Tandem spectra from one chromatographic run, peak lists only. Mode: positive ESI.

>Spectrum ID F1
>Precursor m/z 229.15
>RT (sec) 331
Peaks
(56.035) 2
(70.091) 12
(96.078) 91
(102.116) 4
(111.150) 3
(113.094) 2
(114.076) 4
(116.128) 3
(123.104) 3
(124.136) 1
(127.139) 2
(136.164) 1
(137.109) 1
(138.100) 3
(141.073) 2
(151.183) 4
(153.095) 1
(154.188) 1
(155.099) 5
(156.083) 49
(169.104) 100
(170.004) 1
(171.152) 3
(173.060) 3
(176.209) 2
(183.130) 16
(184.089) 2
(185.158) 1
(187.090) 4
(193.121) 9
(194.190) 5
(201.137) 4
(211.111) 33
(212.142) 9

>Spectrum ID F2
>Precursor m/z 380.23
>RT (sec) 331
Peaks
(115.142) 9
(121.093) 8
(129.976) 6
(140.118) 7
(140.143) 20
(254.839) 7
(270.809) 8
(296.159) 32
(306.871) 9
(335.215) 100
(361.383) 8
(362.224) 10
(363.208) 8

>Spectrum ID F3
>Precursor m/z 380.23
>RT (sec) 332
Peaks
(88.074) 4
(97.130) 6
(99.128) 8
(109.060) 3
(115.062) 11
(123.055) 23
(127.101) 3
(220.178) 3
(248.159) 4
(266.310) 4
(268.220) 4
(278.176) 5
(279.173) 3
(282.289) 3
(287.178) 4
(292.245) 4
(293.144) 4
(296.201) 10
(298.200) 3
(302.180) 5
(304.322) 5
(305.269) 3
(306.326) 5
(317.242) 6
(320.347) 9
(322.330) 6
(334.229) 13
(335.313) 57
(336.305) 4
(344.394) 5
(345.264) 13
(348.234) 14
(350.187) 5
(361.245) 7
(362.222) 100
(363.215) 35

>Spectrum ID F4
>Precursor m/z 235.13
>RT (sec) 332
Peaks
(95.049) 3
(113.059) 64
(119.049) 4
(119.085) 1
(121.064) 2
(123.080) 6
(135.080) 5
(137.096) 2
(147.080) 2
(147.117) 2
(149.059) 10
(151.075) 3
(159.116) 2
(161.096) 5
(161.132) 2
(165.090) 3
(167.070) 19
(175.111) 7
(175.147) 2
(177.090) 3
(177.127) 6
(179.069) 10
(179.105) 3
(189.090) 4
(189.127) 14
(189.164) 3
(191.069) 2
(193.121) 4
(193.158) 5
(202.122) 4
(203.127) 2
(207.102) 2
(217.085) 12
(217.122) 32
(217.158) 7
(235.132) 100

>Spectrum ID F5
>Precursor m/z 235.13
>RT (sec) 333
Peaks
(113.043) 54
(119.149) 3
(123.137) 6
(125.083) 1
(133.145) 2
(135.177) 5
(137.086) 3
(139.185) 1
(147.182) 2
(149.039) 3
(151.041) 3
(159.078) 2
(165.186) 3
(167.091) 36
(173.226) 2
(175.193) 11
(177.158) 9
(179.090) 8
(189.142) 12
(191.057) 5
(193.198) 8
(199.097) 3
(203.081) 1
(207.141) 5
(217.107) 100
(218.082) 2

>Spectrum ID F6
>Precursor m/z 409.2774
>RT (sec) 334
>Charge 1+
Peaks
(123.121) 8
(140.122) 3
(193.066) 3
(221.147) 4
(237.172) 3
(249.246) 3
(251.052) 4
(255.219) 2
(277.200) 5
(279.157) 2
(291.205) 3
(292.237) 9
(293.222) 20
(297.255) 3
(307.189) 2
(308.293) 6
(309.135) 12
(310.168) 2
(321.219) 4
(333.282) 7
(335.316) 6
(336.242) 4
(339.213) 3
(346.306) 2
(349.266) 11
(351.221) 10
(353.235) 2
(361.319) 6
(363.325) 4
(364.269) 6
(373.332) 3
(377.266) 4
(378.294) 2
(391.249) 52
(392.225) 100
(394.394) 5

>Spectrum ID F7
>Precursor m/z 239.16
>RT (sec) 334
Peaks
(97.085) 4
(109.110) 5
(111.105) 4
(113.147) 8
(121.099) 7
(123.073) 13
(125.128) 3
(127.091) 5
(133.035) 5
(137.111) 5
(139.094) 10
(140.119) 5
(141.061) 5
(149.101) 6
(151.098) 4
(153.144) 2
(155.073) 11
(157.138) 3
(161.207) 9
(163.113) 8
(165.078) 4
(167.125) 3
(169.129) 8
(175.179) 2
(177.145) 3
(179.169) 24
(180.034) 2
(181.120) 25
(183.177) 4
(193.112) 12
(197.154) 4
(203.148) 28
(207.141) 8
(211.142) 11
(221.109) 100
(222.081) 5

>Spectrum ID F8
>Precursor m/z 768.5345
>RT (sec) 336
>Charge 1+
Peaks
(278.282) 2
(295.310) 3
(308.287) 3
(358.100) 3
(374.268) 7
(375.169) 7
(376.308) 19
(377.146) 3
(383.331) 2
(391.364) 1
(392.243) 29
(393.380) 100
(394.255) 2
(400.862) 2
(410.406) 1
(420.307) 2
(459.200) 1
(473.726) 2
(498.342) 1
(513.697) 2
(567.505) 1
(583.592) 2
(627.593) 2
(645.429) 2
(684.163) 3
(733.393) 1
(750.490) 5
(751.587) 35
(752.412) 2
(753.521) 1

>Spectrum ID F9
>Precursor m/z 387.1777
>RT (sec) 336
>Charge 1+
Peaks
(97.109) 5
(105.080) 100
(108.989) 3
(119.042) 6
(127.034) 15
(137.029) 2
(145.033) 4
(187.123) 2
(197.129) 1
(203.112) 2
(215.036) 1
(233.157) 5
(245.058) 4
(255.179) 4
(263.054) 14
(265.086) 8
(281.086) 41
(313.285) 3
(327.307) 5
(331.155) 55
(369.146) 5

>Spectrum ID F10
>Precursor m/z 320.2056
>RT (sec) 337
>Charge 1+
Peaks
(95.066) 2
(97.083) 6
(99.082) 5
(101.062) 2
(111.021) 1
(113.135) 9
(115.050) 2
(121.048) 1
(123.041) 11
(127.043) 13
(137.183) 2
(139.077) 5
(141.133) 1
(155.173) 3
(157.053) 6
(167.150) 6
(169.110) 5
(185.086) 14
(186.232) 2
(195.031) 2
(209.141) 1
(211.143) 1
(221.204) 1
(227.108) 12
(235.098) 4
(237.208) 2
(245.062) 19
(249.230) 1
(251.278) 2
(267.229) 6
(274.126) 1
(275.222) 1
(285.174) 35
(302.276) 23
(303.126) 100
(304.222) 1

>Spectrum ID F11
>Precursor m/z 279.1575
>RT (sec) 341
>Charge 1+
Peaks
(95.085) 3
(107.085) 3
(109.101) 5
(111.080) 3
(113.059) 2
(121.101) 6
(123.080) 7
(123.117) 3
(125.095) 5
(133.101) 2
(135.080) 3
(135.116) 2
(137.096) 10
(139.074) 3
(139.112) 4
(149.023) 100
(149.059) 18
(151.111) 3
(161.132) 3
(163.111) 7
(175.147) 2
(177.128) 2
(179.067) 2
(201.126) 2
(203.144) 3
(215.142) 2
(219.173) 2
(221.115) 3
(221.153) 6
(233.151) 5
(243.136) 3
(243.175) 2
(261.146) 10
(261.182) 7
(261.220) 4
(279.156) 30

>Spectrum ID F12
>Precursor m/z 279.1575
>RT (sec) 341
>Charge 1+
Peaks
(109.134) 2
(123.017) 3
(137.156) 1
(139.171) 1
(141.151) 1
(149.033) 19
(157.059) 1
(159.128) 1
(165.192) 2
(181.186) 2
(193.182) 1
(195.199) 1
(203.091) 4
(205.056) 100
(219.185) 3
(221.173) 10
(223.187) 2
(233.246) 3
(237.159) 2
(243.280) 5
(251.162) 2
(261.181) 42
(279.160) 4

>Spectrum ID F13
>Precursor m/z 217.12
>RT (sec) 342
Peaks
(97.136) 4
(98.106) 2
(99.127) 1
(101.096) 2
(109.014) 4
(116.157) 2
(119.136) 2
(121.157) 4
(123.126) 5
(129.098) 2
(133.091) 4
(135.168) 8
(137.170) 3
(138.143) 6
(145.160) 2
(147.072) 9
(149.147) 22
(152.141) 5
(153.088) 1
(155.171) 11
(156.165) 9
(159.131) 26
(161.188) 23
(163.115) 2
(164.118) 3
(172.202) 2
(173.145) 29
(175.093) 31
(175.931) 3
(181.182) 5
(184.158) 1
(185.204) 2
(187.161) 5
(189.125) 96
(199.149) 100
(200.140) 26

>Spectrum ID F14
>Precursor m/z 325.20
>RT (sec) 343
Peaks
(95.127) 4
(113.063) 4
(119.091) 3
(123.072) 11
(125.115) 3
(127.059) 4
(137.072) 12
(139.088) 5
(141.111) 4
(153.054) 3
(165.180) 4
(167.179) 5
(171.210) 3
(177.175) 5
(179.119) 8
(181.117) 6
(183.094) 4
(193.160) 8
(207.089) 4
(209.138) 4
(223.181) 3
(225.088) 4
(237.274) 4
(249.276) 3
(251.131) 7
(255.116) 3
(265.152) 11
(267.235) 22
(269.213) 5
(278.209) 3
(279.276) 19
(283.233) 4
(289.197) 13
(293.153) 11
(307.175) 100
(308.179) 7

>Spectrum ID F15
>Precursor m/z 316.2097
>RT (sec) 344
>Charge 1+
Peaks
(102.091) 21
(115.038) 1
(123.116) 6
(128.106) 1
(159.065) 2
(176.091) 8
(184.169) 2
(216.122) 27
(260.149) 1
(316.210) 100

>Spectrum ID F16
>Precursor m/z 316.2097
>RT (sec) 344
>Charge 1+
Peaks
(102.078) 57
(115.105) 1
(123.100) 10
(141.181) 1
(159.000) 3
(169.221) 1
(176.085) 14
(184.198) 9
(211.142) 2
(213.269) 1
(216.122) 100
(217.170) 2
(218.264) 1
(239.074) 2
(253.241) 5
(255.176) 4
(256.188) 1
(260.186) 6
(263.260) 1
(270.143) 2
(271.113) 3
(281.215) 5
(284.248) 1
(288.123) 1
(298.196) 9
(299.159) 32

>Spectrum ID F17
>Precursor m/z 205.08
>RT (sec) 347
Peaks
(99.130) 2
(107.121) 2
(109.110) 10
(111.056) 1
(113.120) 1
(119.150) 5
(130.096) 1
(135.099) 18
(137.116) 17
(149.118) 71
(156.184) 2
(159.049) 15
(161.176) 26
(162.175) 2
(163.151) 45
(169.163) 1
(169.996) 1
(177.181) 41
(187.175) 100
(188.192) 4
(203.184) 3

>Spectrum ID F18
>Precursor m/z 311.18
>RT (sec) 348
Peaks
(99.053) 4
(109.140) 3
(111.050) 3
(113.101) 3
(123.120) 9
(125.132) 3
(137.113) 3
(139.035) 3
(149.104) 3
(153.037) 5
(155.139) 5
(157.167) 3
(165.197) 3
(179.093) 3
(181.212) 2
(183.128) 4
(185.156) 4
(193.102) 6
(195.121) 13
(197.147) 3
(209.141) 3
(210.202) 3
(211.117) 4
(213.107) 3
(223.146) 6
(227.207) 2
(237.024) 10
(251.153) 11
(253.113) 12
(255.119) 14
(265.146) 8
(269.201) 3
(275.288) 9
(279.131) 6
(283.204) 3
(293.160) 100

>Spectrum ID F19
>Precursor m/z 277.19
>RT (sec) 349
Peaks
(109.098) 3
(111.098) 1
(123.149) 5
(127.143) 2
(137.173) 6
(139.016) 2
(149.070) 11
(151.165) 2
(155.081) 13
(161.208) 2
(163.055) 2
(165.117) 3
(167.203) 1
(175.224) 2
(177.172) 4
(179.184) 2
(181.134) 5
(189.147) 2
(191.215) 2
(193.138) 4
(201.216) 3
(203.078) 11
(205.123) 4
(207.185) 2
(215.263) 2
(217.116) 7
(219.124) 11
(221.130) 42
(231.253) 8
(233.169) 2
(235.208) 5
(241.232) 5
(245.152) 3
(249.219) 6
(259.178) 100
(260.132) 4

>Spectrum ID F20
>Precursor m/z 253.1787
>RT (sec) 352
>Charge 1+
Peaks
(109.141) 1
(111.064) 2
(113.041) 5
(115.059) 3
(123.072) 10
(125.072) 3
(131.059) 1
(137.033) 3
(140.158) 4
(143.119) 1
(147.176) 2
(149.070) 2
(151.155) 2
(153.086) 2
(155.101) 2
(165.153) 2
(167.133) 1
(169.133) 2
(175.103) 6
(177.118) 5
(179.219) 4
(181.211) 1
(183.070) 12
(189.126) 4
(193.150) 9
(195.088) 19
(197.126) 3
(207.065) 9
(209.242) 2
(211.220) 5
(217.132) 13
(219.097) 2
(221.122) 6
(225.165) 2
(235.128) 100
(236.219) 2

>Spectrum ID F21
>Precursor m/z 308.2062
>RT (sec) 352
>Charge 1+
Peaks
(102.135) 2
(115.101) 1
(123.112) 1
(139.151) 2
(149.082) 1
(152.184) 1
(157.204) 1
(168.142) 2
(169.213) 2
(170.145) 1
(179.170) 1
(180.097) 3
(207.136) 100
(208.147) 2
(224.164) 51
(225.193) 15
(233.109) 2
(234.109) 3
(235.191) 2
(238.215) 2
(248.296) 4
(249.180) 2
(250.266) 5
(251.151) 2
(252.269) 7
(262.226) 5
(266.276) 2
(272.242) 4
(273.230) 8
(276.174) 4
(278.232) 2
(280.302) 1
(289.218) 1
(290.210) 65
(291.145) 33
(293.219) 2

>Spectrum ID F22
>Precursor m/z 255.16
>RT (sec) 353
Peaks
(99.099) 3
(113.077) 6
(123.051) 7
(125.127) 2
(137.160) 5
(138.112) 15
(139.055) 4
(140.165) 6
(149.163) 1
(153.140) 4
(154.086) 6
(155.147) 3
(163.123) 2
(167.129) 3
(169.147) 2
(177.129) 3
(179.151) 3
(181.145) 4
(183.233) 3
(185.191) 2
(191.213) 5
(193.235) 2
(194.138) 2
(195.145) 40
(197.166) 6
(199.227) 3
(209.252) 9
(211.150) 2
(213.233) 2
(219.206) 15
(223.212) 2
(225.070) 2
(227.136) 6
(237.177) 100
(238.165) 6
(240.198) 3

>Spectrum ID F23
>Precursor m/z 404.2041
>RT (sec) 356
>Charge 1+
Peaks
(121.155) 1
(153.163) 1
(157.100) 1
(169.143) 1
(185.103) 2
(195.128) 1
(233.216) 2
(253.142) 2
(267.187) 2
(281.176) 1
(341.297) 6
(344.365) 1
(359.168) 38
(369.345) 4
(376.301) 3
(385.355) 1
(387.228) 100

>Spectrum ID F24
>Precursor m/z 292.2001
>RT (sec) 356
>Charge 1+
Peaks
(99.118) 1
(113.094) 2
(124.119) 1
(131.169) 2
(137.091) 1
(152.140) 1
(157.185) 1
(164.190) 2
(169.152) 1
(177.151) 1
(190.230) 1
(204.171) 1
(208.210) 1
(209.181) 33
(210.213) 9
(216.200) 1
(217.139) 1
(218.259) 1
(219.214) 1
(220.184) 1
(221.242) 12
(222.232) 6
(234.229) 2
(235.212) 2
(236.193) 2
(246.190) 2
(250.292) 1
(256.301) 1
(257.266) 2
(260.119) 1
(263.331) 1
(265.294) 1
(274.315) 23
(275.296) 15
(277.258) 1
(292.196) 100

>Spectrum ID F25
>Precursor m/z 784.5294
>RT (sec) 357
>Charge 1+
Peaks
(115.075) 4
(133.029) 4
(133.086) 5
(146.836) 6
(158.910) 4
(199.132) 13
(207.995) 6
(209.001) 4
(214.030) 5
(333.153) 4
(336.216) 7
(388.082) 4
(393.307) 13
(407.002) 5
(409.304) 100
(412.676) 4
(412.701) 4
(490.105) 5
(534.017) 4
(681.876) 4

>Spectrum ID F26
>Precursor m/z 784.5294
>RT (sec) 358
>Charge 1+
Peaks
(199.224) 6
(336.266) 2
(365.299) 3
(392.419) 6
(393.346) 29
(397.416) 3
(398.355) 7
(399.311) 4
(408.475) 9
(409.325) 100
(410.044) 3
(487.423) 2
(570.662) 4
(577.062) 6
(591.353) 2
(599.476) 5
(628.806) 3
(656.477) 3
(669.448) 3
(677.229) 5
(686.987) 4
(697.648) 3
(725.639) 2
(726.717) 3
(731.616) 5
(734.235) 4
(748.665) 5
(749.450) 6
(753.496) 3
(754.507) 7
(755.313) 16
(757.686) 2
(766.549) 14
(767.529) 40
(768.210) 2
(773.000) 3

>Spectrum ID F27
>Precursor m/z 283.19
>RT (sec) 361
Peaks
(111.097) 2
(113.131) 2
(119.046) 11
(123.142) 2
(129.114) 3
(137.111) 3
(139.148) 1
(147.038) 4
(157.126) 1
(161.097) 2
(165.199) 2
(171.154) 1
(177.149) 2
(181.098) 5
(183.095) 1
(191.214) 1
(193.204) 1
(195.107) 2
(199.090) 1
(203.197) 2
(205.245) 2
(209.088) 2
(219.176) 5
(221.216) 1
(223.270) 5
(225.178) 3
(227.118) 2
(229.170) 2
(233.257) 2
(236.185) 1
(237.198) 14
(239.164) 10
(247.177) 12
(251.160) 3
(265.149) 100
(266.124) 4

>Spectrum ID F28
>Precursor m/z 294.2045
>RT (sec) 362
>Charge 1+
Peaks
(99.072) 4
(109.091) 3
(121.141) 3
(123.127) 16
(125.120) 2
(135.155) 4
(137.083) 9
(139.173) 4
(149.114) 17
(153.094) 3
(157.111) 6
(159.200) 8
(167.177) 4
(177.143) 7
(179.151) 9
(181.125) 3
(193.178) 3
(195.103) 6
(197.165) 5
(207.263) 2
(209.130) 19
(211.225) 7
(219.179) 5
(221.107) 21
(222.134) 7
(223.164) 2
(235.202) 6
(237.194) 11
(239.176) 8
(241.284) 4
(249.246) 9
(253.232) 3
(259.202) 15
(267.257) 3
(277.243) 100
(278.169) 11

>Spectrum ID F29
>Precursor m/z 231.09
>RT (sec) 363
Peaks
(83.052) 3
(105.127) 5
(109.091) 31
(113.085) 5
(119.132) 4
(121.163) 5
(123.137) 9
(124.154) 7
(125.121) 5
(127.034) 2
(133.158) 5
(135.074) 28
(147.177) 4
(149.050) 16
(156.162) 3
(157.106) 3
(158.189) 2
(159.166) 6
(161.147) 21
(169.117) 2
(171.166) 6
(173.119) 20
(175.098) 100
(185.153) 10
(187.219) 18
(189.106) 48
(195.248) 3
(196.178) 2
(199.117) 2
(201.212) 8
(202.132) 2
(203.151) 82
(212.091) 4
(213.123) 72
(214.178) 17
(216.196) 2

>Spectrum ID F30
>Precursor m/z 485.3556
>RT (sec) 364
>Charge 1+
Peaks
(102.075) 17
(123.069) 4
(128.097) 3
(184.202) 44
(195.094) 5
(221.094) 3
(235.180) 3
(237.247) 2
(253.141) 7
(255.135) 5
(279.191) 5
(293.252) 6
(295.264) 2
(302.239) 100
(303.221) 3
(309.267) 2
(311.174) 2
(313.173) 5
(337.247) 2
(351.316) 2
(353.233) 10
(365.329) 2
(369.313) 3
(384.275) 3
(385.346) 11
(411.302) 14
(424.414) 11
(425.357) 12
(427.355) 4
(440.361) 2
(441.402) 4
(453.342) 4
(455.271) 7
(467.360) 18
(468.339) 11
(476.494) 5

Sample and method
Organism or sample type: Homo sapiens
Acquired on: LTQ Orbitrap Velos
Time: 48 h
Treatment: mock infection
Material: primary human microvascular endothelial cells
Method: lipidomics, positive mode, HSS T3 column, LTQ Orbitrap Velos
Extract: MPLEx chloroform phase (lipids)
Project: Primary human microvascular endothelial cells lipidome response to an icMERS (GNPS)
